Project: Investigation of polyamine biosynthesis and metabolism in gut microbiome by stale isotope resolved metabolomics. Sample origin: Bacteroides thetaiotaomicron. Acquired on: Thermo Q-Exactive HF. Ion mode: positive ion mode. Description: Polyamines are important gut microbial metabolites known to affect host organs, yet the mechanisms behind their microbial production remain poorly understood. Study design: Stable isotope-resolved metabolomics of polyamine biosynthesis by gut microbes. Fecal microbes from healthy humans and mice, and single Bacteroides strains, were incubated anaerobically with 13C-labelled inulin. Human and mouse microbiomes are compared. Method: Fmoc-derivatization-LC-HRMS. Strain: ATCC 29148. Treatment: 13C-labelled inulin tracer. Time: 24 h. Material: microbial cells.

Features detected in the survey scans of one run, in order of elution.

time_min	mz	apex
8.22	666.7512	8.2e5
8.23	176.0624	2.5e6
8.23	212.0898	2.5e6
8.23	130.0653	2.4e6
8.23	673.2430	2.3e6
8.23	151.0546	1.8e6
8.23	491.6826	1.7e6
8.23	421.6410	1.7e6
8.23	286.2741	1.6e6
8.23	172.0757	1.6e6
8.23	168.0274	8.4e5
8.24	179.2533	5.1e6
8.24	179.2219	4.7e6
8.24	355.0377	4.1e6
8.24	702.2484	3.3e6
8.24	178.9472	2.7e6
8.24	469.6727	2.2e6
8.24	152.0624	2.1e6
8.24	610.1758	2.1e6
8.24	351.6457	1.8e6
8.24	178.0729	1.0e6
8.24	340.0266	8.7e5
8.25	182.0814	7.7e6
8.25	190.0862	4.9e6
8.25	617.7168	2.9e6
8.25	443.6545	2.6e6
8.25	527.1887	2.6e6
8.25	437.1974	2.4e6
8.25	148.0605	1.8e6
8.25	257.1285	1.7e6
8.25	283.0468	1.3e6
8.25	473.1399	1.1e6
8.26	499.1728	7.1e6
8.26	491.1831	4.6e6
8.26	386.6091	3.7e6
8.26	308.0467	2.6e6
8.26	443.6365	2.2e6
8.26	180.0656	2.1e6
8.26	442.1727	2.0e6
8.26	278.0577	1.8e6
8.26	380.6191	1.7e6
8.26	647.2328	1.7e6
8.26	501.1804	1.6e6
8.26	613.1309	1.2e6
8.26	224.1280	1.2e6
8.27	178.3937	7.4e6
8.27	179.7812	6.8e6
8.27	400.1705	6.2e6
8.27	368.0806	3.6e6
8.27	136.0758	3.6e6
8.27	391.0961	3.4e6
8.27	323.1269	2.7e6
8.27	594.1896	2.5e6
8.27	366.0423	2.5e6
8.27	350.0695	2.5e6
8.27	605.1364	2.4e6
8.27	407.0687	2.2e6
8.27	633.2171	2.0e6
8.27	550.2356	2.0e6
8.27	526.6933	1.9e6
8.27	415.0633	1.8e6
8.27	595.1830	1.4e6
8.27	466.2336	1.4e6
8.27	324.1065	1.3e6
8.27	126.0470	1.2e6
8.27	123.0442	1.1e6
8.27	483.1074	8.5e5
8.28	286.3104	7.2e6
8.28	534.1803	5.0e6
8.28	165.0701	4.6e6
8.28	386.1749	2.6e6
8.28	539.2562	1.9e6
8.28	664.7085	1.9e6
8.28	384.0525	1.7e6
8.28	261.0717	1.6e6
8.28	636.1916	1.6e6
8.28	732.2368	1.6e6
8.28	357.2784	1.3e6
8.28	226.0711	1.2e6
8.28	369.2462	1.2e6
8.28	77.0396	1.2e6
8.28	166.0731	1.1e6
8.28	180.2563	1.0e6
8.29	281.2951	7.5e6
8.29	412.3058	5.5e6
8.29	165.0548	2.7e6
8.29	379.2014	1.3e6
8.29	322.6252	4.1e6
8.29	644.2544	2.5e6
8.29	358.6356	2.4e6
8.29	182.0684	1.6e6
8.29	429.1233	1.6e6
8.29	91.8005	1.4e6
8.29	178.8186	1.3e6
8.29	357.0754	1.3e6
8.29	139.0547	1.3e6
8.30	538.2532	5.2e6
8.30	508.6493	4.1e6
8.30	412.2592	3.3e6
8.30	400.6720	2.7e6
8.30	533.1688	1.5e6
8.31	179.1027	3.1e6
8.31	404.1491	2.4e6
8.31	886.2911	2.0e6
8.31	365.1725	1.5e6
8.31	434.3181	1.1e6
8.32	761.3860	5.7e6
8.32	662.1889	5.3e6
8.32	392.1937	4.9e6
8.32	648.2023	4.0e6
8.32	412.8071	3.7e6
8.32	418.3892	3.6e6
8.32	783.3680	1.7e6
8.32	91.7989	1.5e6
8.33	350.0794	6.8e6
8.33	593.1861	5.9e6
8.33	329.1496	5.7e6
8.33	128.1072	3.5e6
8.33	112.0760	3.0e6
8.33	646.7334	2.3e6
8.33	555.7281	2.2e6
8.33	664.2064	2.0e6
8.33	413.2632	1.7e6
8.33	442.6552	1.6e6
8.33	644.7558	1.6e6
8.33	330.3484	1.3e6
8.33	105.6996	1.2e6
8.34	645.2074	1.0e6
8.35	335.1084	6.6e6
8.35	147.1403	3.4e6
8.35	86.0970	3.1e6
8.35	634.2226	1.1e6
8.36	757.3840	4.7e6
8.36	487.6576	4.5e6
8.36	302.1498	3.5e6
8.36	677.1574	3.3e6
8.36	958.3121	2.7e6
8.36	439.1178	1.8e6
8.36	340.0687	8.0e5
8.37	451.1451	7.6e6
8.37	313.1263	5.4e6
8.37	623.2386	5.0e6
8.37	268.1332	2.6e6
8.37	88.0399	2.3e6
8.37	479.1668	2.2e6
8.37	580.2135	2.0e6
8.37	478.6655	1.9e6
8.38	484.2254	1.1e6
8.38	417.0602	9.9e5
8.39	205.0572	2.5e6
8.39	179.0708	2.1e6
8.39	758.3872	1.8e6
8.39	179.1089	1.2e6
8.39	972.3005	9.4e5
8.39	261.0718	8.5e5
8.39	276.1706	8.4e5
8.40	331.0964	5.9e6
8.40	682.5063	2.9e6
8.40	579.7122	1.7e6
8.40	459.1912	1.7e6
8.40	135.0805	1.3e6
8.40	527.6888	1.1e6
8.40	412.3785	1.1e6
8.40	116.0345	9.9e5
8.40	269.1367	8.7e5
8.41	756.3809	6.6e6
8.41	680.4994	2.5e6
8.41	393.1808	8.4e5
8.41	468.2212	7.7e5
8.42	285.2982	4.9e6
8.42	317.3155	4.6e6
8.42	346.3315	4.0e6
8.42	562.7203	3.6e6
8.42	178.9208	1.8e6
8.42	570.1910	1.2e6
8.43	324.3389	4.2e6
8.43	650.4891	3.4e6
8.43	686.5196	3.3e6
8.43	323.3354	2.5e6
8.43	326.3455	1.4e6
8.43	443.6554	1.2e6
8.44	321.3288	4.7e6
8.44	467.2176	2.4e6
8.44	357.3557	2.2e6
8.44	652.4960	2.0e6
8.44	654.5028	8.1e5
8.44	595.1847	7.8e5
8.45	443.1598	5.6e6
8.45	304.8704	3.5e6
8.45	685.5158	1.5e6
8.45	744.2959	1.4e6
8.46	500.6695	2.5e6
8.46	507.2035	1.5e6
8.46	535.1841	1.2e6
8.46	649.3228	1.1e6
8.46	339.1703	9.7e5
8.46	407.6438	8.4e5
8.46	514.6805	7.6e5
8.47	362.1363	5.4e6
8.47	407.1643	3.5e6
8.47	162.0762	2.4e6
8.47	242.1862	2.4e6
8.47	563.2219	2.2e6
8.47	345.1122	2.1e6
8.47	296.1646	2.0e6
8.47	813.3167	1.5e6
8.47	675.2279	1.5e6
8.47	296.0894	1.1e6
8.47	526.7102	1.1e6
8.47	378.1104	9.7e5
8.47	621.1805	7.6e5
8.48	344.3159	3.5e6
8.48	689.2167	3.0e6
8.48	486.2364	2.3e6
8.48	464.6595	1.3e6
8.48	304.8755	1.0e6
8.48	418.2123	9.7e5
8.48	121.0650	8.3e5
8.48	322.1434	7.8e5
8.49	448.1867	2.8e6
8.49	394.0734	1.1e6
8.49	386.6090	1.1e6
8.49	491.1826	1.0e6
8.49	177.0328	9.8e5
8.49	290.3148	9.7e5
8.49	308.0469	8.3e5
8.49	450.1928	7.6e5
8.50	371.1517	2.9e6
8.50	428.6481	2.1e6
8.50	101.0601	1.5e6
8.50	491.2008	1.1e6
8.50	514.1778	1.1e6
8.50	345.6136	9.6e5
8.50	541.2023	7.8e5
8.50	471.3473	7.7e5
8.52	110.0204	2.3e6
8.52	400.3784	1.9e6
8.52	181.0565	1.6e6
8.52	169.5483	1.1e6
8.52	449.1899	1.0e6
8.52	309.1017	2.0e6
8.52	490.6994	1.4e6
8.52	323.0877	1.1e6
8.52	182.0238	1.1e6
8.52	357.0756	1.0e6
8.52	421.1778	7.9e5
8.53	439.2229	6.6e6
8.53	439.3572	1.9e6
8.53	388.3422	1.1e6
8.53	350.0694	1.0e6
8.53	145.0189	7.8e5
8.54	457.3675	3.2e6
8.54	318.0917	1.3e6
8.54	243.1340	8.1e5
8.55	169.0467	5.7e6
8.55	98.5125	4.2e6
8.55	154.9903	2.3e6
8.55	178.0521	2.0e6
8.55	328.3210	1.7e6
8.55	393.1466	1.0e6
8.55	189.5600	9.3e5
8.55	340.0688	9.2e5
8.56	140.9972	2.1e6
8.56	114.0549	1.8e6
8.56	196.0521	1.4e6
8.58	158.0029	3.2e6
8.58	113.9640	2.4e6
8.58	499.6616	1.7e6
8.58	120.0238	1.6e6
8.58	615.1801	1.4e6
8.58	102.0135	9.9e5
8.59	508.2444	7.6e6
8.59	427.6410	6.8e6
8.59	143.0396	5.0e6
8.59	463.6518	3.3e6
8.59	344.1044	3.3e6
8.59	102.0343	2.7e6
8.59	367.1179	1.9e6
8.59	530.2261	1.8e6
8.59	673.2121	1.8e6
8.59	687.2013	1.7e6
8.59	125.9864	1.5e6
8.60	90.5264	5.6e6
8.60	512.6701	4.0e6
8.60	247.0867	3.4e6
8.60	619.2016	3.2e6
8.60	123.0406	1.2e6
8.60	439.1865	1.0e6
8.60	344.3523	9.1e5
8.60	139.0180	8.2e5
8.61	476.6593	5.4e6
8.61	588.7357	1.2e6
8.61	420.1695	1.0e6
8.62	681.2359	1.5e6
8.62	394.0960	1.5e6
8.62	468.6706	1.4e6
8.63	473.2187	1.4e6
8.63	417.1125	1.4e6
8.64	446.2074	1.6e6
8.64	610.7306	1.3e6
8.64	639.2803	1.2e6
8.64	534.2598	1.1e6
8.64	432.2280	9.1e5
8.64	219.0681	8.1e5
8.65	398.1178	3.0e6
8.65	552.2701	1.1e6
8.65	718.2131	1.1e6
8.65	600.2702	1.1e6
8.66	197.5519	2.3e6
8.66	201.5723	1.6e6
8.66	178.9193	1.2e6
8.67	343.1553	3.0e6
8.67	179.2505	1.2e6
8.67	338.5669	9.6e5
8.68	179.0765	5.2e6
8.68	338.1578	4.9e6
8.68	378.0915	3.0e6
8.68	341.1479	3.0e6
8.68	116.0754	2.3e6
8.68	376.3135	2.2e6
8.68	160.0666	1.8e6
8.68	484.1868	1.7e6
8.68	179.2221	1.6e6
8.68	338.4930	1.3e6
8.68	354.9360	1.2e6
8.68	165.0773	1.1e6
8.68	621.4260	9.4e5
8.68	177.0702	9.2e5
8.68	102.5095	8.6e5
8.69	692.2964	4.4e6
8.69	518.1903	2.3e6
8.69	338.1075	2.0e6
8.69	731.1929	1.5e6
8.69	706.2221	1.4e6
8.69	686.7557	1.4e6
8.69	160.1756	1.0e6
8.69	191.0856	1.0e6
8.69	230.0747	9.7e5
8.69	372.1212	9.5e5
8.69	110.6402	8.9e5
8.69	337.7081	8.9e5
8.69	110.6421	8.6e5
8.69	77.4712	8.3e5
8.69	399.1218	7.7e5
8.70	695.7480	7.6e6
8.70	213.1387	1.6e6
8.70	739.1808	1.4e6
8.70	426.1129	1.3e6
8.70	154.0499	1.1e6
8.70	194.1176	8.8e5
8.70	338.5725	7.7e5
8.71	142.0500	5.1e6
8.71	737.1830	2.3e6
8.71	332.1284	2.1e6
8.71	121.0876	1.3e6
8.71	77.1381	9.8e5
8.71	77.1939	9.0e5
8.71	669.2592	8.5e5
8.71	77.2484	8.5e5
8.71	741.1800	8.2e5
8.72	383.1964	7.3e6
8.72	355.1654	6.1e6
8.72	179.0773	5.3e6
8.72	675.2696	3.8e6
8.72	271.1118	3.2e6
8.72	84.5333	2.5e6
8.72	292.1333	1.6e6
8.72	117.0679	1.5e6
8.72	77.1368	1.3e6
8.72	161.0576	1.2e6
8.72	686.2544	1.2e6
8.72	862.8099	9.3e5
8.72	439.1451	8.0e5
8.73	729.1892	7.4e6
8.73	259.0900	2.8e6
8.73	224.1282	1.7e6
8.73	743.2156	1.2e6
8.73	723.1676	8.3e5
8.74	300.3172	6.7e6
8.74	635.4418	5.8e6
8.74	116.0660	2.1e6
8.74	411.1912	1.9e6
8.74	84.5349	1.6e6
8.74	358.1284	1.4e6
8.74	77.1925	1.3e6
8.74	706.7238	1.2e6
8.74	726.3478	1.1e6
8.74	718.7155	1.1e6
8.74	222.1126	1.0e6
8.74	738.1868	9.1e5
8.74	179.2529	8.3e5
8.75	162.0645	3.2e6
8.75	116.0757	2.4e6
8.75	532.1941	1.7e6
8.75	425.2074	1.1e6
8.75	338.1764	1.0e6
8.75	304.3306	8.5e5
8.76	517.6894	3.7e6
8.76	358.1153	2.8e6
8.76	339.9463	1.4e6
